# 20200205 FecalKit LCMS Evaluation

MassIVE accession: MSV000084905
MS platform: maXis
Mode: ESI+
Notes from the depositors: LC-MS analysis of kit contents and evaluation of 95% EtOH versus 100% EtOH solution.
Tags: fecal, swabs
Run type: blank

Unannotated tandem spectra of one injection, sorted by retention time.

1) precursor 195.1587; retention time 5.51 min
114.9421 <196>, 130.9728 <211>, 135.0228 <1000>, 136.0270 <278>, 139.0845 <256>, 150.9503 <316>, 163.0741 <406>, 164.0461 <203>, 175.0571 <256>, 195.1606 <301>

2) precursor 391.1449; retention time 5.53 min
96.9716 <339>, 97.0740 <339>, 140.9343 <355>, 183.0676 <331>, 270.8457 <363>, 316.3930 <411>, 320.8727 <355>, 332.3978 <355>, 338.0412 <339>, 391.1438 <1000>

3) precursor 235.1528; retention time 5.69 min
118.9234 <111>, 179.0352 <129>, 184.9661 <138>, 188.9849 <123>, 191.9586 <182>, 192.8962 <123>, 194.9221 <120>, 208.9337 <129>, 212.9276 <200>, 235.1555 <1000>

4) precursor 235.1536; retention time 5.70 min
115.0091 <52>, 130.9708 <67>, 152.9286 <52>, 176.9888 <53>, 179.0871 <185>, 187.0300 <55>, 192.9614 <63>, 194.9524 <56>, 217.9104 <58>, 235.1556 <1000>

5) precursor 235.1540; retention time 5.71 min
93.9315 <141>, 113.0323 <112>, 130.9765 <197>, 170.9414 <135>, 176.9816 <191>, 178.0832 <129>, 189.0221 <205>, 193.0923 <115>, 209.0368 <135>, 235.1538 <1000>

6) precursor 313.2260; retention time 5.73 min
85.0756 <105>, 111.0581 <156>, 121.0729 <116>, 229.8838 <111>, 238.2176 <156>, 260.9944 <105>, 293.1007 <131>, 295.8763 <119>, 303.0072 <114>, 313.2226 <1000>

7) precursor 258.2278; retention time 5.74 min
111.0902 <71>, 116.0507 <81>, 130.9783 <67>, 197.9973 <116>, 198.0533 <89>, 225.0430 <89>, 230.2334 <477>, 240.2154 <93>, 241.2553 <75>, 258.2274 <1000>

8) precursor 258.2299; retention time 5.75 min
166.9574 <29>, 167.0054 <25>, 198.9952 <29>, 213.2195 <27>, 227.1123 <32>, 230.2334 <238>, 231.2412 <88>, 240.2145 <107>, 241.2166 <61>, 258.2286 <1000>

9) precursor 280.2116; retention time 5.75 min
80.9147 <85>, 123.0572 <106>, 191.1590 <97>, 194.9968 <115>, 198.8365 <85>, 206.9213 <126>, 235.0678 <94>, 246.9664 <94>, 275.8717 <97>, 280.2120 <1000>

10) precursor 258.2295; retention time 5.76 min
141.0715 <31>, 196.8992 <35>, 198.0206 <33>, 212.2205 <69>, 215.1193 <31>, 230.2319 <265>, 231.2345 <83>, 234.9738 <31>, 240.2181 <102>, 258.2303 <1000>

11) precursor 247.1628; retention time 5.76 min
82.9150 <98>, 122.9846 <101>, 124.0617 <1000>, 148.0556 <160>, 158.9775 <125>, 166.9546 <128>, 182.9414 <133>, 206.0949 <136>, 207.1297 <96>, 223.0308 <117>

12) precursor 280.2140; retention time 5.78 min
80.9170 <122>, 107.0233 <171>, 110.9872 <156>, 127.0871 <122>, 221.8629 <162>, 250.9451 <106>, 260.9588 <118>, 266.9379 <140>, 278.0889 <153>, 280.2124 <1000>

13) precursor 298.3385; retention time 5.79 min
145.0779 <122>, 175.1341 <119>, 181.0023 <150>, 186.2025 <217>, 223.0200 <128>, 243.0387 <138>, 265.9200 <156>, 280.9059 <141>, 282.9648 <128>, 298.3358 <1000>

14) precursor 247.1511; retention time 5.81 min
80.9159 <118>, 124.0628 <1000>, 148.0749 <93>, 165.0942 <82>, 177.0728 <89>, 185.1107 <82>, 203.1217 <80>, 212.1279 <196>, 221.1270 <85>, 224.8586 <89>

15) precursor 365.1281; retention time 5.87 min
166.9662 <107>, 181.0580 <109>, 214.8978 <95>, 227.8744 <167>, 248.1902 <95>, 255.1114 <98>, 319.8871 <109>, 322.8873 <98>, 334.8560 <143>, 365.1287 <1000>

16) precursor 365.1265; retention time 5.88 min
109.0321 <82>, 115.9316 <154>, 207.8946 <106>, 237.0929 <78>, 271.9624 <78>, 283.1956 <88>, 304.9261 <92>, 319.8112 <92>, 363.1661 <156>, 365.1308 <1000>

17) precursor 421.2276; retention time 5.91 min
137.0350 <100>, 218.9026 <111>, 226.9970 <116>, 242.9640 <95>, 251.0753 <139>, 321.1308 <132>, 333.9138 <102>, 336.0031 <109>, 345.0090 <95>, 421.2265 <1000>

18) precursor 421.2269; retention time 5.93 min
109.0736 <44>, 132.9355 <39>, 164.0376 <43>, 298.9508 <43>, 300.1604 <53>, 386.0161 <44>, 408.4968 <79>, 419.1707 <118>, 419.2307 <42>, 421.2242 <1000>

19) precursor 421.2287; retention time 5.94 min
164.9382 <69>, 236.8132 <81>, 282.3318 <74>, 295.1832 <100>, 316.0447 <70>, 354.2302 <69>, 405.0732 <65>, 419.1779 <337>, 419.2712 <86>, 421.2263 <1000>

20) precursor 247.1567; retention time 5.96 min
124.0624 <1000>, 139.9576 <68>, 162.9425 <88>, 194.1362 <67>, 203.1192 <65>, 206.1207 <77>, 212.1276 <254>, 219.9089 <79>, 221.1337 <113>, 226.9445 <79>

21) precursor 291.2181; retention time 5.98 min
113.0326 <90>, 156.9669 <94>, 163.0622 <94>, 184.9646 <111>, 195.1251 <101>, 248.9632 <84>, 258.9773 <127>, 267.0744 <88>, 275.0363 <123>, 291.2182 <1000>

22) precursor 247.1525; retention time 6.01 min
124.0625 <1000>, 125.0642 <152>, 148.0651 <109>, 189.0999 <97>, 194.1158 <67>, 212.1210 <87>, 216.0654 <63>, 221.1369 <108>, 224.0238 <59>, 247.1528 <107>

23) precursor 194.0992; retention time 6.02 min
82.9933 <72>, 84.9280 <141>, 112.0017 <70>, 112.9640 <67>, 130.9772 <69>, 137.0252 <132>, 152.9119 <65>, 152.9263 <100>, 179.8552 <63>, 194.1006 <1000>

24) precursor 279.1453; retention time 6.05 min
121.0025 <83>, 136.9059 <93>, 149.0014 <1000>, 167.0517 <93>, 196.8423 <193>, 203.0412 <93>, 221.9589 <107>, 239.0871 <121>, 246.0239 <114>, 258.9316 <86>

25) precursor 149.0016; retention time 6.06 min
80.9664 <127>, 117.9283 <106>, 121.0026 <736>, 122.0077 <127>, 122.9498 <115>, 124.9971 <161>, 140.9305 <90>, 141.9208 <90>, 143.9393 <115>, 149.0005 <1000>

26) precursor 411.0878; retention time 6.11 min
180.1004 <39>, 222.9225 <36>, 301.1313 <93>, 302.1349 <35>, 308.7592 <34>, 361.8720 <40>, 367.4398 <37>, 372.9730 <35>, 409.2236 <41>, 411.0881 <1000>

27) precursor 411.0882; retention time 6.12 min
80.9185 <45>, 197.0764 <44>, 206.1494 <37>, 209.0762 <37>, 229.1467 <53>, 254.8770 <36>, 302.1773 <36>, 327.8749 <36>, 369.2018 <53>, 411.0899 <1000>

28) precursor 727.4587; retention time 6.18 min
153.0050 <117>, 204.0616 <197>, 314.0932 <143>, 336.3333 <187>, 428.8084 <124>, 448.7294 <159>, 506.1768 <133>, 599.4090 <146>, 622.7465 <124>, 727.4588 <1000>

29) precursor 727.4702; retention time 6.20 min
162.8964 <88>, 192.9188 <97>, 250.9917 <95>, 276.9188 <88>, 370.9688 <129>, 404.6657 <127>, 406.8281 <114>, 424.8175 <108>, 540.9075 <90>, 727.4652 <1000>

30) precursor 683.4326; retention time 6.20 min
117.9768 <141>, 314.1163 <132>, 319.1587 <113>, 339.1238 <123>, 341.1890 <120>, 533.0227 <154>, 597.3469 <302>, 598.3178 <113>, 612.9306 <145>, 683.4346 <1000>

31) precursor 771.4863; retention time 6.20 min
113.0337 <91>, 222.9181 <84>, 252.9308 <74>, 339.2107 <84>, 430.8212 <74>, 435.9898 <74>, 493.7888 <78>, 677.9491 <74>, 685.3693 <126>, 771.4895 <1000>

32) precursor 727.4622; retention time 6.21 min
268.9722 <66>, 279.1472 <79>, 315.1627 <61>, 352.8615 <59>, 391.1472 <72>, 499.7055 <66>, 644.8132 <62>, 671.9333 <77>, 717.6837 <66>, 727.4664 <1000>

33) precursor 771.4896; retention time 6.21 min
163.9823 <86>, 319.9650 <88>, 411.2984 <78>, 455.1042 <86>, 514.9390 <108>, 610.0763 <72>, 692.5269 <72>, 712.9003 <100>, 731.0221 <96>, 771.4857 <1000>

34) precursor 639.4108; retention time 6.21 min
192.0152 <70>, 199.8756 <73>, 202.9518 <64>, 271.1352 <91>, 413.2573 <61>, 473.8808 <61>, 503.8808 <88>, 575.7957 <59>, 599.1752 <65>, 639.4089 <1000>

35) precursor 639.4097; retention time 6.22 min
138.9795 <44>, 152.9782 <36>, 247.1525 <44>, 306.8179 <38>, 337.9255 <40>, 466.7483 <40>, 489.8370 <38>, 517.9795 <45>, 553.2942 <54>, 639.4062 <1000>

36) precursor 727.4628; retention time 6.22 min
174.8793 <36>, 181.0669 <39>, 201.0860 <32>, 248.7960 <34>, 401.4331 <35>, 444.9978 <35>, 467.9044 <32>, 649.7711 <32>, 725.3168 <39>, 727.4659 <1000>

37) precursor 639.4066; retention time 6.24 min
199.0802 <45>, 262.8799 <31>, 504.7750 <26>, 513.2592 <46>, 552.9900 <34>, 553.2880 <53>, 556.6732 <41>, 595.6879 <26>, 637.4205 <31>, 639.4119 <1000>

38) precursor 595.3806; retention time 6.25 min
192.9874 <22>, 200.0837 <33>, 243.1059 <33>, 337.0529 <24>, 494.1797 <22>, 509.2629 <66>, 546.8765 <22>, 555.0042 <32>, 593.0704 <30>, 595.3806 <1000>

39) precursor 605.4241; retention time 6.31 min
97.0370 <98>, 99.9616 <100>, 181.0666 <84>, 192.8672 <96>, 196.9883 <82>, 368.7681 <86>, 380.8340 <110>, 463.7599 <80>, 537.7634 <98>, 605.4236 <1000>

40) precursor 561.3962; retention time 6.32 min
95.0581 <76>, 175.0216 <67>, 247.0869 <101>, 262.7784 <67>, 262.8845 <61>, 318.0420 <65>, 352.9001 <105>, 470.9529 <60>, 515.2776 <61>, 561.3969 <1000>

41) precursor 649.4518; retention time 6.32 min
111.0553 <106>, 126.0322 <84>, 174.9492 <106>, 176.1201 <84>, 187.1253 <92>, 263.1119 <81>, 443.8384 <100>, 576.4345 <86>, 577.1055 <86>, 649.4515 <1000>

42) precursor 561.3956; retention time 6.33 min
136.9013 <47>, 275.1447 <33>, 276.0502 <34>, 339.8255 <29>, 403.7326 <29>, 469.9875 <31>, 508.3258 <33>, 510.9757 <38>, 518.5037 <31>, 561.3951 <1000>

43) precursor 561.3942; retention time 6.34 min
154.9435 <40>, 206.8405 <43>, 207.0831 <47>, 209.0583 <41>, 228.8755 <42>, 231.0570 <57>, 252.9538 <47>, 434.9733 <56>, 459.0048 <43>, 561.3981 <1000>

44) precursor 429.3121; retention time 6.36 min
114.9623 <61>, 139.0507 <109>, 156.9902 <64>, 199.9526 <68>, 290.9799 <63>, 305.1140 <71>, 332.9671 <64>, 363.9202 <68>, 367.0109 <96>, 429.3163 <1000>

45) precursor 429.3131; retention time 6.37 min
110.9786 <74>, 136.9861 <72>, 158.9024 <81>, 172.1171 <72>, 259.0576 <76>, 291.8688 <131>, 310.1594 <74>, 326.7591 <81>, 427.1567 <87>, 429.3164 <1000>

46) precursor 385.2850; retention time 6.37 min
163.0524 <86>, 192.0558 <88>, 227.0868 <94>, 234.9225 <94>, 258.8764 <102>, 259.9509 <132>, 291.0696 <116>, 309.3571 <94>, 367.2184 <153>, 385.2834 <1000>

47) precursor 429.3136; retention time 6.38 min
80.9167 <84>, 251.0219 <65>, 256.1095 <69>, 388.0544 <75>, 392.9467 <69>, 393.0980 <87>, 395.9463 <92>, 401.3588 <69>, 413.0428 <72>, 429.3152 <1000>

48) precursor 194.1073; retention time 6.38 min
107.0222 <590>, 121.0774 <639>, 130.8622 <557>, 130.9761 <689>, 133.9480 <902>, 135.0197 <1000>, 143.0332 <803>, 152.9242 <771>, 160.9486 <705>, 169.9698 <689>

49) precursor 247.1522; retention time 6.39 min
83.0302 <84>, 96.9085 <77>, 124.0620 <1000>, 125.0654 <201>, 188.9267 <75>, 194.1169 <242>, 215.1302 <73>, 216.8802 <84>, 223.0979 <116>, 247.1491 <120>

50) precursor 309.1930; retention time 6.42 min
103.0120 <102>, 137.0379 <180>, 141.0516 <105>, 202.0196 <117>, 213.0575 <97>, 219.8289 <129>, 250.9619 <102>, 278.9725 <100>, 284.9225 <97>, 309.1937 <1000>

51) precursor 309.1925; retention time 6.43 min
115.0092 <47>, 117.9091 <50>, 137.0750 <50>, 236.9066 <51>, 246.9103 <47>, 268.2818 <70>, 272.8560 <50>, 276.9146 <64>, 307.1357 <70>, 309.1921 <1000>

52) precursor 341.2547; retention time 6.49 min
134.9350 <117>, 136.8735 <155>, 184.9230 <125>, 193.0608 <108>, 199.0382 <149>, 220.9432 <140>, 222.9222 <140>, 226.9686 <120>, 232.9516 <131>, 341.2565 <1000>

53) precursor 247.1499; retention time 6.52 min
76.9742 <38>, 124.0622 <1000>, 125.0637 <158>, 127.0494 <41>, 134.0513 <41>, 148.0647 <120>, 160.9045 <40>, 165.0921 <121>, 191.0130 <38>, 203.1216 <170>

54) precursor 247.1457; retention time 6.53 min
124.0620 <1000>, 125.0644 <78>, 135.9470 <43>, 165.0862 <67>, 171.0944 <47>, 189.0980 <94>, 203.1206 <84>, 206.1259 <103>, 211.0070 <45>, 212.1217 <50>

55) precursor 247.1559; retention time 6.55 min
124.0618 <1000>, 130.9779 <39>, 148.0680 <60>, 149.0719 <42>, 165.0942 <130>, 166.8729 <46>, 185.1112 <53>, 203.1245 <128>, 212.1284 <70>, 247.1550 <99>

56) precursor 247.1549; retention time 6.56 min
124.0618 <1000>, 143.0547 <88>, 148.0632 <171>, 165.0724 <88>, 185.1084 <144>, 200.1080 <88>, 205.1210 <106>, 212.0944 <92>, 213.1281 <81>, 247.1566 <100>

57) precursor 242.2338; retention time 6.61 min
80.9187 <228>, 83.0219 <124>, 97.0350 <211>, 111.0920 <130>, 115.0493 <121>, 171.1004 <147>, 183.0497 <182>, 209.1125 <127>, 219.9732 <162>, 242.2339 <1000>

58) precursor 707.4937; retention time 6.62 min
190.9040 <117>, 215.1127 <75>, 296.8803 <83>, 423.3060 <73>, 519.2692 <87>, 567.2936 <73>, 669.3777 <99>, 688.4946 <89>, 705.3665 <77>, 707.4977 <1000>

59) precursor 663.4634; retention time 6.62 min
136.0205 <73>, 175.0889 <66>, 256.8455 <57>, 351.9551 <69>, 363.1631 <57>, 509.8400 <73>, 515.1977 <63>, 556.8635 <59>, 661.4865 <83>, 663.4685 <1000>

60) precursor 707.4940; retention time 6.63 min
169.0729 <110>, 177.0193 <127>, 259.0359 <98>, 341.0773 <104>, 396.7792 <133>, 455.8992 <107>, 465.6894 <113>, 605.1037 <101>, 690.2664 <124>, 707.4901 <1000>

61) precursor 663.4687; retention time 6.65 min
330.9147 <42>, 399.0319 <41>, 422.1035 <37>, 433.0900 <42>, 436.7193 <45>, 514.9554 <40>, 524.7882 <38>, 585.6422 <46>, 659.9775 <41>, 663.4695 <1000>

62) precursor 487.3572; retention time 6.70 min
82.9182 <16>, 105.0416 <40>, 109.0707 <17>, 284.9179 <16>, 297.0448 <16>, 332.8611 <15>, 367.1724 <16>, 367.2735 <16>, 437.5107 <17>, 487.3560 <1000>

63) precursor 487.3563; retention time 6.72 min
99.0173 <46>, 105.0406 <43>, 149.0738 <59>, 174.9395 <50>, 181.0634 <42>, 282.8896 <43>, 285.0866 <44>, 356.0813 <46>, 443.9895 <50>, 487.3567 <1000>

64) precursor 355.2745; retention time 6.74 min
85.0744 <89>, 117.0466 <69>, 147.0625 <65>, 163.0568 <67>, 215.0469 <74>, 271.2303 <77>, 288.9076 <92>, 319.1802 <70>, 331.3001 <154>, 355.2739 <1000>

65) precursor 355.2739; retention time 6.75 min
101.0159 <94>, 125.0708 <65>, 190.9482 <65>, 313.2838 <147>, 319.6986 <69>, 331.0271 <65>, 331.2964 <193>, 332.2991 <196>, 339.3447 <69>, 355.2746 <1000>

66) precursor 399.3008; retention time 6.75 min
134.9675 <85>, 142.0058 <71>, 151.9630 <97>, 234.8177 <80>, 271.1393 <67>, 320.7803 <71>, 352.3150 <69>, 384.2170 <69>, 397.3012 <106>, 399.2989 <1000>

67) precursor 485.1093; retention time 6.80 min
124.0592 <27>, 215.1104 <17>, 224.0730 <18>, 281.8552 <18>, 359.0957 <17>, 441.4919 <18>, 454.4593 <17>, 480.9980 <17>, 483.2174 <19>, 485.1104 <1000>

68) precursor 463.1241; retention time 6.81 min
207.0150 <820>, 208.0148 <456>, 223.0477 <1000>, 225.0245 <394>, 265.0071 <353>, 281.0402 <383>, 297.0737 <271>, 299.0480 <799>, 355.0598 <303>, 371.0907 <298>

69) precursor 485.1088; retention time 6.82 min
83.0294 <16>, 180.9028 <19>, 211.0475 <18>, 231.1163 <19>, 238.0906 <16>, 381.2434 <20>, 390.1028 <16>, 427.1720 <20>, 445.7567 <17>, 485.1093 <1000>

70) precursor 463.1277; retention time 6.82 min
149.0222 <314>, 207.0178 <810>, 223.0489 <1000>, 225.0255 <571>, 226.0256 <303>, 281.0362 <826>, 282.0403 <512>, 297.0721 <424>, 299.0544 <831>, 355.0572 <311>

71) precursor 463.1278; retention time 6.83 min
80.9176 <170>, 167.0304 <175>, 207.0155 <574>, 223.0470 <1000>, 224.0511 <358>, 225.0302 <307>, 281.0409 <327>, 297.0698 <294>, 299.0504 <543>, 355.0635 <180>

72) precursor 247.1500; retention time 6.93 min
124.0623 <1000>, 125.0634 <70>, 148.0688 <63>, 150.0645 <44>, 167.8939 <51>, 200.0902 <63>, 203.1196 <94>, 206.1188 <44>, 221.1343 <108>, 247.1518 <323>

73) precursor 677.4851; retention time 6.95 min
140.9681 <102>, 178.9722 <91>, 186.0722 <87>, 191.0126 <97>, 262.8875 <80>, 412.8854 <131>, 527.1259 <93>, 618.0018 <91>, 638.8820 <110>, 677.4789 <1000>

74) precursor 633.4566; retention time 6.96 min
292.0728 <88>, 309.0786 <84>, 389.2993 <94>, 417.2662 <86>, 421.1497 <84>, 429.2179 <117>, 485.9387 <96>, 488.9370 <86>, 629.6810 <96>, 633.4568 <1000>

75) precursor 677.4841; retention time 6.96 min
139.9924 <120>, 207.9765 <103>, 219.9983 <89>, 221.1056 <117>, 249.0815 <98>, 269.9322 <86>, 301.2025 <115>, 412.7861 <94>, 607.9545 <101>, 677.4781 <1000>

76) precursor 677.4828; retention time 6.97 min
84.9296 <132>, 99.9623 <89>, 152.0208 <89>, 181.0681 <91>, 353.7962 <81>, 362.8163 <81>, 374.1941 <99>, 404.9170 <140>, 487.1576 <89>, 677.4856 <1000>

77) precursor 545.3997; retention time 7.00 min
110.0070 <67>, 152.9462 <73>, 162.9012 <69>, 213.0347 <80>, 234.9879 <106>, 249.0557 <84>, 259.1231 <75>, 335.6891 <65>, 479.5724 <69>, 545.4003 <1000>

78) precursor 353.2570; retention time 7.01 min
76.9716 <159>, 180.0874 <118>, 216.9155 <184>, 248.1173 <135>, 311.9878 <135>, 313.2848 <195>, 314.9998 <165>, 331.2959 <459>, 332.2979 <426>, 353.2572 <1000>

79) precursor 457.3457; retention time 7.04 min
109.0815 <66>, 113.0325 <52>, 130.0223 <77>, 188.9059 <52>, 197.0603 <90>, 324.8816 <53>, 367.0212 <53>, 394.8591 <71>, 415.2391 <52>, 457.3460 <1000>

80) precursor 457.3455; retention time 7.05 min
101.0304 <60>, 127.0501 <63>, 138.0387 <82>, 163.0516 <61>, 179.0846 <60>, 188.9665 <70>, 194.9163 <67>, 219.0831 <91>, 355.2036 <63>, 457.3463 <1000>

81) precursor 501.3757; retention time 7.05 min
98.8954 <66>, 119.0569 <47>, 208.8461 <44>, 209.0696 <42>, 251.1211 <48>, 330.8647 <61>, 335.2776 <55>, 395.8647 <46>, 413.1515 <46>, 501.3727 <1000>

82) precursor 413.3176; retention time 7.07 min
80.9144 <84>, 192.8667 <84>, 199.9803 <86>, 211.0703 <84>, 306.8325 <88>, 352.8692 <96>, 358.2296 <86>, 378.8708 <88>, 401.7072 <84>, 413.3182 <1000>

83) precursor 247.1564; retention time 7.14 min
124.0620 <1000>, 125.0642 <48>, 148.0645 <51>, 184.9321 <40>, 185.1120 <79>, 189.0958 <42>, 202.0323 <35>, 203.1211 <51>, 215.1307 <46>, 221.1303 <103>

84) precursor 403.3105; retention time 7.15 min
259.0993 <157>, 323.1194 <134>, 328.9833 <171>, 331.0894 <141>, 344.1643 <141>, 346.0953 <134>, 357.0440 <134>, 360.0096 <174>, 378.2066 <141>, 403.3123 <1000>

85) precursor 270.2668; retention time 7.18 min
123.0559 <104>, 137.0310 <96>, 138.1028 <83>, 147.0643 <96>, 151.0926 <83>, 155.8679 <99>, 168.0492 <99>, 193.1056 <101>, 200.9315 <96>, 270.2642 <1000>

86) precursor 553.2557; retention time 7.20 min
120.9341 <80>, 132.9696 <53>, 198.9784 <71>, 223.8699 <52>, 307.8921 <81>, 434.8466 <52>, 468.9791 <65>, 550.6183 <128>, 551.6384 <58>, 553.2559 <1000>

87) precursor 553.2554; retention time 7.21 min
170.9077 <48>, 207.0904 <58>, 237.0805 <52>, 288.9839 <53>, 290.9902 <49>, 477.2170 <49>, 550.6276 <175>, 551.4268 <53>, 551.6200 <71>, 553.2579 <1000>

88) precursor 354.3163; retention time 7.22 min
83.0574 <114>, 109.0349 <93>, 111.0346 <91>, 123.0533 <91>, 131.0696 <96>, 153.1040 <100>, 179.0836 <93>, 247.1790 <93>, 313.2781 <212>, 331.2951 <1000>

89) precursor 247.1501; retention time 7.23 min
124.0619 <1000>, 125.0641 <112>, 148.0658 <68>, 165.0955 <50>, 195.1158 <35>, 203.1193 <89>, 204.1211 <43>, 212.1255 <63>, 221.1358 <43>, 247.1503 <126>

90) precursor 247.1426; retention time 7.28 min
124.0613 <1000>, 125.0645 <173>, 176.0997 <22>, 176.9514 <24>, 185.1074 <25>, 189.1035 <39>, 203.1195 <87>, 206.1217 <34>, 212.1329 <79>, 221.1375 <25>

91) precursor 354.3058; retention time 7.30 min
99.0347 <279>, 101.0131 <269>, 113.0516 <154>, 129.0482 <224>, 137.1104 <159>, 238.9472 <149>, 313.2820 <197>, 331.2923 <1000>, 332.2945 <209>, 349.3046 <184>

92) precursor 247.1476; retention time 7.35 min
114.9640 <56>, 124.0630 <1000>, 125.0684 <153>, 146.9592 <46>, 148.0662 <91>, 149.0690 <67>, 165.0976 <52>, 182.0312 <41>, 203.1234 <178>, 212.1276 <87>

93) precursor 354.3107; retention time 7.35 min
76.9727 <130>, 99.0342 <231>, 113.0502 <192>, 117.0497 <144>, 131.0610 <156>, 147.0630 <190>, 313.2832 <531>, 331.2929 <1000>, 332.2920 <351>, 354.3109 <351>

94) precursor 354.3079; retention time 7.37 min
99.0335 <169>, 129.0488 <157>, 139.1239 <140>, 314.2795 <108>, 331.2927 <1000>, 332.3018 <258>, 333.2715 <120>, 333.3254 <130>, 352.3612 <116>, 354.3104 <434>

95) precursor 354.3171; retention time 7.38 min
99.0353 <81>, 101.0157 <116>, 113.0526 <140>, 129.0486 <99>, 147.0630 <130>, 152.0731 <122>, 271.9153 <98>, 313.2798 <275>, 331.2941 <1000>, 332.2982 <148>

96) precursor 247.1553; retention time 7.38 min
86.9436 <37>, 91.9482 <36>, 124.0618 <1000>, 125.0645 <104>, 161.8757 <41>, 165.0938 <62>, 167.0745 <39>, 187.0251 <22>, 194.1151 <50>, 212.1266 <77>

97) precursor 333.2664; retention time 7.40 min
80.9150 <77>, 83.0538 <74>, 109.0754 <130>, 125.0366 <85>, 179.1625 <104>, 201.0312 <109>, 212.1803 <96>, 277.1313 <106>, 313.2073 <93>, 333.2632 <1000>

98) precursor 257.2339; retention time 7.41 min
80.9169 <143>, 81.0382 <214>, 89.0341 <114>, 90.9935 <167>, 100.0555 <117>, 101.0330 <140>, 114.9235 <114>, 122.0794 <126>, 159.0289 <135>, 257.2377 <1000>

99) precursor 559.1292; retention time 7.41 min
189.0552 <41>, 301.0531 <40>, 301.2010 <66>, 325.1956 <46>, 371.1221 <47>, 407.9003 <61>, 466.7733 <41>, 556.5312 <56>, 557.2908 <63>, 559.1303 <1000>

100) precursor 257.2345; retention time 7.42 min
83.0182 <69>, 83.0543 <59>, 85.0721 <105>, 89.0310 <97>, 97.0375 <69>, 103.0469 <81>, 111.0535 <70>, 137.1089 <59>, 187.1485 <70>, 257.2339 <1000>
